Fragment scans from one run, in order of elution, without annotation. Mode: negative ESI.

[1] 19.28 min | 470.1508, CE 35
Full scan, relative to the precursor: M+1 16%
301.3052  52
341.1994  1000
357.3631  20
365.9044  28
410.1893  24

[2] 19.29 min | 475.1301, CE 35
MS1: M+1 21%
205.2229  60
266.7934  80
291.9735  139
299.1015  373
341.3186  61
345.1657  95
346.1641  99
347.2727  50
355.2254  270
366.8923  101
385.3092  1000
389.2832  73
394.6764  121
409.3558  90
412.7762  70
428.9774  512
431.1353  176
456.9122  51

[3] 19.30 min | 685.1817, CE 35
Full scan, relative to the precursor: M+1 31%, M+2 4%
303.0797  25
304.0452  33
344.9763  130
364.0076  35
510.0790  29
522.1358  173
581.6288  186
582.5468  40
607.9841  26
625.2812  44
626.2323  133
667.2047  275
668.2780  1000

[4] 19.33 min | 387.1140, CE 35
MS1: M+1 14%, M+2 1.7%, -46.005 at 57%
341.1297  1000

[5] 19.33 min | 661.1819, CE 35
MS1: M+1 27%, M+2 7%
393.2062  20
411.2064  37
435.2632  41
453.2732  93
462.9717  27
471.3099  744
484.9729  20
495.2466  62
513.1923  213
525.2825  28
535.2022  26
543.2186  22
567.2530  133
569.1847  24
585.2142  467
601.1557  108
611.1626  22
619.2997  120
625.1202  26
629.2139  1000
643.1295  316

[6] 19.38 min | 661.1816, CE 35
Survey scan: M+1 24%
411.0859  56
429.3170  35
434.8565  32
453.0727  88
471.2159  691
495.2405  64
513.1782  136
541.2380  38
543.3162  27
567.0898  135
569.4415  26
585.2229  448
601.3085  149
611.3016  57
615.2258  43
619.2162  86
629.2165  1000
642.7126  38
643.3575  234

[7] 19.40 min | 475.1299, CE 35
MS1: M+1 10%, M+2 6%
190.9185  358
251.1920  406
259.0654  799
264.1297  187
313.0703  309
339.1628  333
340.8734  453
343.9845  333
373.0413  260
376.9345  309
383.3868  235
385.1204  1000
386.6985  287
390.0374  517
429.2383  362
456.9150  845

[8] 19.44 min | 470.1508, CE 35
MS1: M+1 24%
173.0531  34
295.1512  40
297.2203  38
341.1839  794
342.2039  100
382.7455  21
387.0397  561
396.7768  61
411.0196  64
424.9841  1000
453.0328  35

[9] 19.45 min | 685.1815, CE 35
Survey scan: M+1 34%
216.9849  56
303.8159  51
321.3115  46
344.9993  103
346.0535  43
363.3456  45
423.2580  29
522.0602  366
539.3517  24
540.2223  31
582.2557  52
626.1147  156
667.0999  338
668.1141  1000
668.9336  40

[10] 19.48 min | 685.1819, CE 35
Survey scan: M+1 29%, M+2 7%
321.1556  80
344.9121  83
362.9938  30
479.1840  31
521.1490  213
538.9973  103
581.1782  180
625.2011  167
667.0737  1000

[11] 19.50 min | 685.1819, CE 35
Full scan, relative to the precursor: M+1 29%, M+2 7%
217.0715  34
298.2333  37
303.2295  28
321.2284  76
344.9767  259
346.0065  48
363.1459  123
387.0126  41
513.2012  22
521.2632  174
522.2128  400
540.3960  28
557.1014  63
581.1470  122
582.3394  97
625.3121  59
626.1950  285
655.9747  25
667.0748  545
668.1292  1000

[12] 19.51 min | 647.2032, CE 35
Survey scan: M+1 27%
247.0980  32
265.1584  155
283.1082  41
317.1069  65
335.0369  90
379.3016  96
383.0046  108
397.2289  110
402.9883  48
415.1516  286
455.4468  61
457.3118  27
471.0718  65
480.0878  70
493.3383  32
496.1130  25
511.2873  47
524.9092  34
529.4326  118
555.3791  25
569.1824  139
587.3116  1000
601.4642  52
605.2322  833
615.1849  744
629.0645  124

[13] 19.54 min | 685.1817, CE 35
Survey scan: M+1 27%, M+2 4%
303.0608  35
321.0808  38
345.1627  84
363.0637  39
437.1074  22
479.0303  32
521.2264  171
539.1728  75
581.3055  93
625.1237  234
667.2430  1000

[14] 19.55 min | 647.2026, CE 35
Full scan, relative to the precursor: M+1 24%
200.9733  28
220.7433  31
265.0797  343
283.0865  129
304.1567  20
310.8835  31
330.8383  31
359.1877  27
364.7832  51
379.2467  126
397.0511  478
415.1605  285
434.7484  107
439.0833  49
493.3190  38
508.4792  24
514.0781  27
529.0680  45
545.2914  24
555.3242  85
557.3271  29
569.4227  108
573.0313  127
585.2993  29
587.2646  970
597.3204  82
605.2228  1000
611.3752  57
615.2143  438
628.9731  49
631.8011  41

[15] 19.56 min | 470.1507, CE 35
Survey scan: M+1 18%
174.7841  24
273.0607  30
280.1383  39
295.0143  31
297.2751  68
341.1744  756
342.0984  156
366.8498  51
386.9731  539
423.1090  21
424.9639  1000

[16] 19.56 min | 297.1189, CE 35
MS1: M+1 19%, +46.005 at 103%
88.9827  140
100.9910  314
113.0588  337
118.8815  236
124.9942  38
135.0376  1000
143.1119  118
161.0096  515
175.0107  56
179.0726  409
181.2341  21
209.1150  27
213.0655  22
221.2103  22
237.0744  45
241.2037  30
251.0620  22
253.2767  68
279.1046  148

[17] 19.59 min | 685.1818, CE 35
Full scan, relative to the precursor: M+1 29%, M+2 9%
303.0667  65
321.0734  58
342.9573  29
344.9498  81
363.2713  45
437.2623  21
521.1715  210
539.0093  44
581.1809  221
625.2125  188
643.1900  24
667.1220  1000

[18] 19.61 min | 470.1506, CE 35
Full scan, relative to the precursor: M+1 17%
178.9477  23
295.0563  29
297.2534  32
341.2363  416
342.2999  156
387.0719  329
411.1871  35
425.0115  1000
427.1306  20
453.2527  46

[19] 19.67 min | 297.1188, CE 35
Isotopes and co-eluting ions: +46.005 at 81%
89.0288  62
101.1024  146
102.9908  28
112.9374  172
115.0290  64
117.0973  36
118.9258  91
129.1222  45
135.1063  1000
142.9450  162
159.0705  27
160.9832  241
175.1128  52
179.0467  424
181.1671  35
192.9764  37
207.0080  64
222.8630  30
224.9157  33
236.9712  23
239.2481  78
251.0655  157
253.2222  99
269.1333  52
279.1760  66
282.1641  64

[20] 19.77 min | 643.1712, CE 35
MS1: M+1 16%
303.0807  156
320.9945  99
437.1818  53
479.2654  325
497.1614  78
523.0528  24
535.2000  21
539.1974  443
625.1995  1000

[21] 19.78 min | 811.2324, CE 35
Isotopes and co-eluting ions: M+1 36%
473.0966  1000
707.3049  459

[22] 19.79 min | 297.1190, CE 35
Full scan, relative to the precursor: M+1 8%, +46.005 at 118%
86.9750  66
89.1189  55
100.9820  251
112.9877  224
117.0252  48
119.0052  177
131.0461  36
135.0214  1000
143.0314  252
149.0083  50
161.0103  630
173.1049  36
178.9641  308
205.0088  29
213.0226  61
216.9695  76
223.1041  21
225.0610  59
235.0905  112
236.9908  84
251.1384  165
253.0685  109
267.9944  37
279.2120  151
282.0875  22

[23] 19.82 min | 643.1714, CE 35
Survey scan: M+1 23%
302.9689  147
321.1531  62
479.1619  316
497.2354  191
539.1904  519
608.2411  20
625.1672  1000

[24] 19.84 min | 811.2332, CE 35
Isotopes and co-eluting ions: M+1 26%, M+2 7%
643.3434  1000
679.1948  799

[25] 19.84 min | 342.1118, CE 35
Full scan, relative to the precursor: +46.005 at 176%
101.8887  47
113.1047  174
114.0094  206
116.1502  41
118.8422  152
125.1612  56
132.1321  24
143.0037  192
144.0072  111
161.0006  222
161.9376  96
174.9931  1000
179.0870  963
180.0913  734
190.9754  146
203.9190  34
209.9501  129
210.9902  47
213.8896  35
221.1653  74
264.2998  60
269.9052  34
272.3409  21
282.0923  126
296.0690  345
298.1558  137
314.9888  58
325.2216  64
327.0332  23

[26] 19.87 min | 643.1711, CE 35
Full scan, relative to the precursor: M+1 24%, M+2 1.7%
303.0573  93
321.1083  83
437.1293  64
479.1598  231
497.0759  120
539.1171  404
625.1305  1000

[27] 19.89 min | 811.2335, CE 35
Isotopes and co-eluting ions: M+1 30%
443.3760  258
634.9872  574
636.7399  548
674.9287  1000
677.2845  539
764.6385  709

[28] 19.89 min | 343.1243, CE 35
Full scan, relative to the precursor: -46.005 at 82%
133.0328  30
175.0515  130
178.9392  54
181.0352  35
207.0600  20
297.1358  1000
299.0397  23
325.2157  32

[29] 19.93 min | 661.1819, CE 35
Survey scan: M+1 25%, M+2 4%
279.2119  38
411.2395  60
435.2242  53
453.1622  67
471.2109  809
495.3442  42
513.1025  118
567.2183  148
569.2634  32
585.2697  374
601.1479  86
619.3104  104
629.2005  1000
643.1901  281

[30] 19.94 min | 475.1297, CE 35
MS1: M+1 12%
207.0798  202
281.9754  154
293.1886  305
345.8456  917
385.1643  1000
391.2130  131
407.4583  597

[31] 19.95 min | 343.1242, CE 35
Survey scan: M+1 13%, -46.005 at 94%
113.1163  25
119.0287  21
175.0111  74
178.9692  48
297.0926  1000

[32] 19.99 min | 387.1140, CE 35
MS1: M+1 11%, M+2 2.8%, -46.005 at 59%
341.1038  1000

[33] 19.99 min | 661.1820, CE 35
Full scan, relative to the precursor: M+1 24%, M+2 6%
411.2081  83
435.1437  37
453.2280  76
471.3069  610
507.1815  21
513.2613  157
535.2521  25
549.1500  23
567.2032  147
569.1684  36
575.0765  23
585.2233  370
601.1915  131
619.1829  89
629.2258  1000
643.1609  203

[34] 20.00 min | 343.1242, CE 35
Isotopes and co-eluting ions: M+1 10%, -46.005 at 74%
178.8797  24
297.0925  1000

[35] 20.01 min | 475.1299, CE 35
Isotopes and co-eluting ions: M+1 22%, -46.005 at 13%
222.1895  171
229.0447  151
244.8265  130
283.3066  130
303.2777  151
324.3251  108
328.3839  276
337.2652  152
354.8954  195
359.2647  109
385.0556  1000
412.7462  174
428.7865  575
442.0698  119
442.8609  119

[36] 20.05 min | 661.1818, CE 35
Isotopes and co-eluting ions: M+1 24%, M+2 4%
411.0503  79
435.2675  31
453.2620  81
471.1735  758
495.1934  40
513.2266  199
567.2589  119
569.1261  41
585.2930  296
601.2682  155
619.1976  130
629.2512  1000
643.3202  279

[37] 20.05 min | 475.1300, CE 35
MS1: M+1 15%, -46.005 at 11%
173.1115  165
272.0917  96
323.3841  122
345.6905  183
347.1149  139
359.3632  404
385.1026  454
411.0518  242
412.0906  250
413.3646  483
415.2056  79
429.2459  199
457.1791  1000
458.0599  357

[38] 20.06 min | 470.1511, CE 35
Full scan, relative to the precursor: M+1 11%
313.2256  28
341.1211  1000
378.3328  57
423.8815  84
426.1214  54

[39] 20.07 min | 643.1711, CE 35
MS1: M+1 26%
320.9574  38
322.1212  31
381.1124  25
437.2032  30
479.2288  140
480.2451  148
497.1807  24
498.2932  119
514.1965  23
540.2524  268
597.8099  27
625.6044  118
626.2052  1000

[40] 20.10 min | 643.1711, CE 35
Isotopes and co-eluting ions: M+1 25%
304.3457  27
320.9799  36
322.1826  50
479.1191  67
480.1793  199
497.1669  58
539.2803  75
540.2204  368
616.0150  21
625.1271  59
626.2726  1000

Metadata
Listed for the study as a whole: Petroselinum crispum, blank sample
Instrument: LTQ-FT (Thermo Fisher Scientific)
Sample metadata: tissue: shoot; organism: Petroselinum crispum; treatment: greenhouse grown, 34S labeled; cultivar: Paramount
Study: LC-MS analysis of parsley
